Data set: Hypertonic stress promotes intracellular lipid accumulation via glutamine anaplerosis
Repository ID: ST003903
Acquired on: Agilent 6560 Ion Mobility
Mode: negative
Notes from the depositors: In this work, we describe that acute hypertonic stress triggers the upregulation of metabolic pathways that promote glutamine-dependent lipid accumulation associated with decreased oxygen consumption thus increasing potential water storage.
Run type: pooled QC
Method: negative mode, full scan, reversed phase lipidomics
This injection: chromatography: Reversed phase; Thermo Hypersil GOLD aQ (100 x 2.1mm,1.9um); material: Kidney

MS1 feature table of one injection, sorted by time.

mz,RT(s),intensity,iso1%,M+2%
793.0480,713,9.6e3,-,-
230.9874,713,9.5e3,-,-
266.9996,713,9.0e3,-,-
303.0034,713,8.6e3,-,-
809.0483,713,8.6e3,-,-
243.1603,713,8.4e3,-,-
839.5058,714,1.7e4,-,-
727.0400,714,1.0e4,-,-
485.0177,714,9.9e3,-,-
849.0530,714,9.3e3,-,-
503.0203,714,9.1e3,-,-
883.0549,714,9.0e3,-,-
895.0568,714,8.1e3,-,-
413.0124,715,1.1e4,-,-
639.0352,715,9.7e3,-,-
429.0151,715,9.5e3,-,-
837.0516,715,9.0e3,-,-
845.0532,715,8.7e3,-,-
740.5251,715,8.6e3,-,-
608.5689,715,8.4e3,-,-
909.0581,715,7.9e3,-,-
1577.0827,716,1.2e4,89,-
644.4656,716,1.1e4,-,-
839.0513,716,8.8e3,-,-
1601.0886,716,8.5e3,-,-
1658.1267,717,1.3e4,94,69
813.0499,717,8.6e3,-,-
299.0010,717,8.5e3,-,-
563.5399,718,2.3e4,36,-
918.5473,718,2.2e4,53,-
1634.1188,718,1.7e4,92,-
1603.0961,718,1.5e4,80,-
651.5898,718,1.0e4,-,-
768.6258,718,8.1e3,-,-
1553.0808,718,7.9e3,-,-
637.5755,719,1.7e4,-,-
1579.0930,719,1.4e4,103,67
700.4939,720,1.6e4,51,-
778.5520,720,9.2e3,-,-
831.0518,720,9.0e3,-,-
593.4090,721,1.3e4,-,-
1605.1075,721,1.1e4,97,75
1568.0791,721,9.4e3,92,-
541.0235,721,9.0e3,-,-
944.5629,722,1.0e4,-,-
898.5553,722,1.0e4,-,-
583.0302,722,9.2e3,-,-
427.0115,722,8.5e3,-,-
231.0039,722,8.1e3,-,-
841.5221,723,2.4e4,-,-
508.4764,723,1.6e4,-,-
529.0236,723,9.4e3,-,-
895.5690,724,2.2e4,-,-
789.0474,724,9.3e3,-,-
1634.0852,724,8.8e3,83,-
337.0075,724,7.9e3,-,-
1529.0829,725,1.1e4,-,-
937.5443,725,9.5e3,-,-
625.0269,725,8.8e3,-,-
835.5630,726,1.9e4,-,-
1572.1158,726,1.4e4,82,55
1546.0990,726,8.2e3,100,107
1496.0862,727,2.5e4,91,43
1530.0793,727,1.9e4,94,53
1611.1054,727,1.7e4,89,60
534.4894,727,1.7e4,51,-
1504.0722,727,1.7e4,83,-
1277.0528,727,9.3e3,-,-
1570.1045,727,8.6e3,-,-
1481.0903,728,2.0e4,-,-
1627.0998,728,9.5e3,85,-
877.0534,728,7.8e3,-,-
751.5161,729,2.0e4,-,-
1541.0995,729,1.4e4,77,-
1488.0649,729,1.3e4,136,105
1524.1051,729,9.6e3,-,-
903.5927,729,7.9e3,-,-
848.5717,730,1.2e4,-,-
1495.0620,730,8.6e3,-,-
1502.0685,730,8.2e3,93,-
678.6120,730,8.0e3,-,-
670.4818,731,1.3e4,-,-
747.0444,731,9.2e3,-,-
911.0589,731,8.3e3,-,-
701.4983,731,8.3e3,-,-
419.0128,731,8.0e3,-,-
1601.0872,732,2.1e4,94,-
902.5901,732,1.1e4,-,-
806.5820,732,8.7e3,-,-
829.0488,732,8.5e3,-,-
625.0330,732,8.1e3,-,-
441.0141,732,7.9e3,-,-
822.5641,733,2.6e4,-,-
677.6074,733,1.6e4,-,-
242.9916,733,9.7e3,-,-
745.0421,733,9.3e3,-,-
781.0480,733,8.8e3,-,-
699.0374,733,8.6e3,-,-
259.0009,733,8.2e3,-,-
943.0603,733,8.0e3,-,-
375.0024,733,7.9e3,-,-
403.0108,733,7.8e3,-,-
784.5211,734,2.0e4,-,-
906.6149,734,1.9e4,45,-
405.0149,734,9.8e3,-,-
855.0527,734,8.7e3,-,-
721.6352,734,8.5e3,-,-
851.0523,734,8.4e3,-,-
409.0126,734,8.1e3,-,-
565.0301,734,7.9e3,-,-
593.5501,735,1.9e4,38,-
672.4962,735,9.0e3,-,-
1555.0981,735,8.9e3,88,-
381.0107,735,8.7e3,-,-
323.0073,735,8.2e3,-,-
775.0477,735,8.2e3,-,-
783.0503,735,8.2e3,-,-
523.0257,735,7.9e3,-,-
379.0085,735,7.9e3,-,-
743.0429,735,7.7e3,-,-
1641.0942,736,2.1e4,88,-
1565.0669,736,1.7e4,98,-
1581.1093,736,8.8e3,100,-
1608.1189,737,2.5e4,102,-
1667.1102,737,1.7e4,113,62
920.5637,737,1.5e4,65,-
635.5488,737,1.2e4,-,-
1634.1317,738,1.9e4,95,57
673.4845,738,1.4e4,-,-
1505.0826,738,1.1e4,-,-
1543.1081,738,1.1e4,-,-
1382.8145,738,1.1e4,78,-
705.5152,739,1.8e4,51,-
691.5084,739,1.4e4,-,-
1520.0777,739,1.1e4,121,-
1444.0524,740,1.3e4,83,-
700.5088,740,8.6e3,-,-
1610.1311,741,1.7e4,94,49
732.4846,741,1.4e4,-,-
662.4765,741,1.3e4,53,-
768.5275,741,1.2e4,46,-
806.4956,741,9.0e3,64,-
1547.0944,742,1.7e4,-,-
731.5308,742,1.3e4,-,-
699.5006,742,8.4e3,-,-
849.5649,743,1.4e4,-,-
737.5368,744,1.2e4,-,-
1625.0674,744,9.2e3,101,-
1693.1252,744,7.9e3,102,66
1391.0597,745,2.1e4,83,45
1538.1082,746,2.6e4,81,-
722.6175,747,2.2e4,51,-
1651.0811,747,1.6e4,93,56
1502.1439,747,1.3e4,95,-
1520.2746,747,1.2e4,78,-
1575.0762,747,8.5e3,118,-
1522.0788,748,2.3e4,99,-
850.6211,748,1.8e4,55,-
1417.0745,748,1.8e4,85,46
832.5590,748,1.3e4,49,-
698.5574,749,2.5e4,55,-
675.5357,749,1.9e4,47,-
1564.1198,749,1.8e4,93,-
1513.0537,749,1.3e4,-,-
1601.0683,749,1.2e4,131,-
848.5455,749,1.0e4,-,-
1599.1781,749,8.8e3,83,50
659.5231,749,7.9e3,-,-
913.6323,749,7.8e3,-,-
1567.0873,750,2.3e4,87,-
1462.0291,750,1.6e4,110,-
1475.0888,750,1.4e4,-,-
1583.0577,750,1.1e4,-,-
1476.1062,751,2.1e4,59,-
1609.0693,751,2.0e4,109,-
798.5594,752,2.2e4,-,-
1521.0554,752,1.7e4,-,-
1271.0170,753,1.6e4,72,-
1577.0824,753,1.1e4,-,-
758.5310,753,1.0e4,-,-
585.4849,753,9.9e3,-,-
840.5169,753,9.5e3,-,-
522.4895,754,1.9e4,39,-
1420.0404,754,1.7e4,84,46
721.5026,754,1.6e4,-,-
1636.0899,754,1.2e4,-,-
815.5061,755,2.0e4,-,-
929.5371,755,1.4e4,59,-
794.5360,756,2.5e4,48,-
1603.1007,756,1.0e4,-,-
743.5419,757,2.1e4,-,-
661.5576,757,1.8e4,51,-
649.5595,757,1.1e4,-,-
1653.1278,757,8.8e3,120,83
1621.1319,758,2.4e4,54,-
904.5789,758,1.4e4,56,-
1464.0564,758,1.3e4,-,-
726.5111,759,1.5e4,-,-
1566.1184,759,1.5e4,77,-
1647.1344,759,8.5e3,-,-
1628.1141,759,8.4e3,-,-
1524.0870,760,1.4e4,76,-
697.0390,760,8.8e3,-,-
744.5389,761,1.8e4,50,-
1025.2519,761,1.1e4,98,101
930.5775,761,8.9e3,-,-
339.0071,761,8.3e3,-,-
627.0314,761,8.1e3,-,-
383.0109,761,7.9e3,-,-
545.0235,761,7.8e3,-,-
841.5222,762,1.4e4,70,-
1549.0985,762,8.5e3,84,-
860.5373,762,8.3e3,-,-
705.0397,762,8.0e3,-,-
331.0011,762,7.9e3,-,-
559.0275,762,7.9e3,-,-
896.5648,763,2.5e4,-,-
1518.0808,763,2.1e4,90,52
319.0003,763,9.4e3,-,-
280.9993,763,8.5e3,-,-
547.0232,763,8.4e3,-,-
423.0102,763,8.2e3,-,-
301.0054,763,8.2e3,-,-
474.2857,763,8.1e3,-,-
307.0039,763,8.0e3,-,-
467.0151,763,7.9e3,-,-
782.4978,764,2.3e4,49,-
732.5109,764,1.6e4,52,-
607.5660,764,1.4e4,-,-
594.5117,764,1.3e4,-,-
808.5203,764,1.2e4,52,-
1492.0680,764,1.2e4,86,-
1612.1249,764,1.1e4,106,-
741.0421,764,8.8e3,-,-
723.0370,764,8.4e3,-,-
433.0132,764,8.0e3,-,-
497.0219,764,8.0e3,-,-
491.0178,764,7.9e3,-,-
665.0369,764,7.9e3,-,-
701.0385,764,7.9e3,-,-
587.0276,764,7.8e3,-,-
465.0170,764,7.7e3,-,-
405.0124,764,7.7e3,-,-
665.6078,765,2.1e4,54,-
1544.0990,765,2.0e4,77,47
612.5209,765,1.4e4,52,-
593.4093,765,1.3e4,-,-
758.5215,765,1.3e4,51,-
647.5977,765,1.1e4,-,-
832.5129,765,1.0e4,-,-
373.0108,765,8.2e3,-,-
447.0172,765,7.8e3,-,-
770.5357,766,1.9e4,57,-
841.5794,766,1.8e4,-,-
665.5527,766,1.5e4,-,-
1552.0932,766,1.1e4,79,-
1629.1258,766,9.4e3,-,-
589.5564,766,9.4e3,-,-
1578.0965,766,9.1e3,-,-
367.3584,767,1.4e4,-,-
817.5209,768,1.4e4,-,-
1589.1809,769,2.5e4,83,-
1488.0808,769,2.3e4,97,86
1454.0658,769,2.0e4,90,50
1539.1383,770,1.7e4,124,101
1619.1935,770,8.3e3,-,-
1527.1412,771,2.2e4,101,-
1484.0387,771,1.6e4,85,-
1427.0985,771,1.5e4,82,45
795.5896,772,1.9e4,-,-
1554.1968,772,1.4e4,-,-
1462.1534,773,2.6e4,91,42
1433.0714,773,1.5e4,78,46
1511.0569,773,1.4e4,-,-
833.5762,773,1.2e4,62,-
1618.1948,773,1.1e4,-,-
1611.0865,774,2.6e4,91,-
708.5454,774,2.3e4,-,-
1495.1109,774,1.6e4,-,-
1438.0592,774,1.3e4,97,-
1637.1047,774,1.2e4,102,-
1487.1288,774,1.0e4,-,-
1459.0867,774,9.1e3,93,-
1585.0740,775,1.8e4,105,-
1465.0676,775,1.3e4,-,-
1500.0909,776,2.1e4,-,-
1631.1847,776,1.3e4,-,-
1396.0169,776,1.0e4,82,-
858.5447,776,8.1e3,-,-
929.5368,777,1.8e4,51,-
1569.1633,777,1.5e4,-,-
1422.0336,777,1.1e4,89,-
1542.1255,778,2.2e4,-,-
1613.1040,778,1.9e4,-,-
1558.1430,778,1.8e4,94,-
1491.0930,778,1.6e4,-,-
1624.1658,778,1.1e4,71,-
1497.1068,778,9.3e3,-,-
1568.1564,778,8.4e3,-,-
1471.0911,778,8.0e3,-,-
1629.1285,779,1.9e4,91,-
1584.1531,779,1.7e4,108,72
1596.1535,779,1.6e4,96,-
1570.1520,780,2.2e4,87,-
1440.0766,780,2.1e4,97,-
1632.1894,780,2.0e4,102,58
1450.0625,780,1.5e4,-,-
663.6235,780,1.3e4,-,-
1451.0907,780,1.2e4,-,-
1512.0752,780,9.9e3,-,-
1398.0309,780,9.2e3,73,-
1466.0919,781,2.4e4,98,-
1528.1179,781,1.7e4,-,-
1622.1674,781,1.3e4,98,-
661.6133,782,2.0e4,54,-
1554.1284,782,1.9e4,-,-
1489.1469,782,1.3e4,-,-
612.5207,782,9.1e3,-,-
259.0012,782,8.3e3,-,-
1414.0636,782,8.1e3,85,-
1648.1760,782,7.9e3,101,-
1288.0558,783,1.4e4,76,-
1452.0956,783,1.3e4,80,-
1262.0405,783,1.1e4,91,-
687.4979,783,1.0e4,-,-
1515.1636,784,1.9e4,86,-
594.5123,784,1.0e4,-,-
129.0191,784,9.5e3,-,-
882.5982,785,2.4e4,50,-
1416.0779,785,1.7e4,-,-
1390.0642,785,1.4e4,89,88
1300.0748,785,1.1e4,82,-
1429.1004,785,8.0e3,-,-
1454.1113,786,2.2e4,91,51
1546.1389,787,2.5e4,92,-
1681.1579,787,2.1e4,104,56
1603.1152,787,2.1e4,86,-
1655.1351,787,2.1e4,101,60
1458.0900,787,1.6e4,87,-
1649.0917,787,9.2e3,100,-
623.5843,787,9.0e3,-,-
1562.0891,787,8.9e3,-,-
1671.1401,788,2.6e4,96,62
1697.1555,788,1.6e4,105,-
1587.0961,788,1.5e4,96,87
1417.0825,788,1.4e4,84,-
1659.1447,788,8.4e3,94,-
1631.1418,789,2.6e4,89,-
1637.1004,789,1.7e4,96,-
850.5937,789,1.4e4,56,-
735.6508,790,9.9e3,-,-
832.5729,791,2.5e4,51,-
835.5903,791,2.4e4,-,-
679.6231,791,2.0e4,47,-
605.5874,791,1.9e4,44,-
914.6438,791,1.6e4,49,-
649.6124,791,1.6e4,-,-
693.6383,791,1.4e4,52,-
369.0039,791,8.3e3,-,-
593.4090,792,1.5e4,56,-
705.6395,792,8.4e3,-,-
831.0487,792,7.7e3,-,-
858.5913,793,1.9e4,-,-
824.5744,793,1.7e4,-,-
755.5442,793,1.3e4,-,-
859.5835,793,1.2e4,-,-
777.6899,793,8.5e3,-,-
1419.0954,793,8.4e3,-,-
793.6890,793,8.3e3,-,-
906.6199,794,2.4e4,60,-
922.5793,794,2.1e4,55,-
852.6040,794,9.8e3,-,-
1517.0964,794,9.2e3,-,-
640.6246,795,2.2e4,46,-
1462.8773,795,1.7e4,79,39
1602.1535,795,1.6e4,112,-
799.5522,795,1.3e4,-,-
1533.1587,795,1.3e4,-,-
1664.1762,795,7.9e3,99,-
860.5917,797,1.6e4,-,-
1588.1518,797,1.6e4,90,-
846.5498,797,1.4e4,-,-
1647.1436,797,1.3e4,109,-
886.6066,798,2.3e4,-,-
690.5081,798,1.9e4,45,-
1514.1254,798,8.8e3,58,-
796.5515,799,1.6e4,-,-
1597.1298,799,1.1e4,-,-
185.3658,799,9.2e3,-,-
185.1186,799,8.5e3,-,-
1633.1414,800,2.1e4,57,38
1450.0844,801,2.0e4,87,46
194.5833,801,1.8e4,-,-
194.8354,801,1.7e4,37,-
195.0875,801,1.3e4,-,-
194.3314,801,9.8e3,-,-
1434.0725,802,2.2e4,-,-
201.4142,802,1.6e4,-,-
201.1583,802,1.5e4,-,-
201.6686,802,1.0e4,-,-
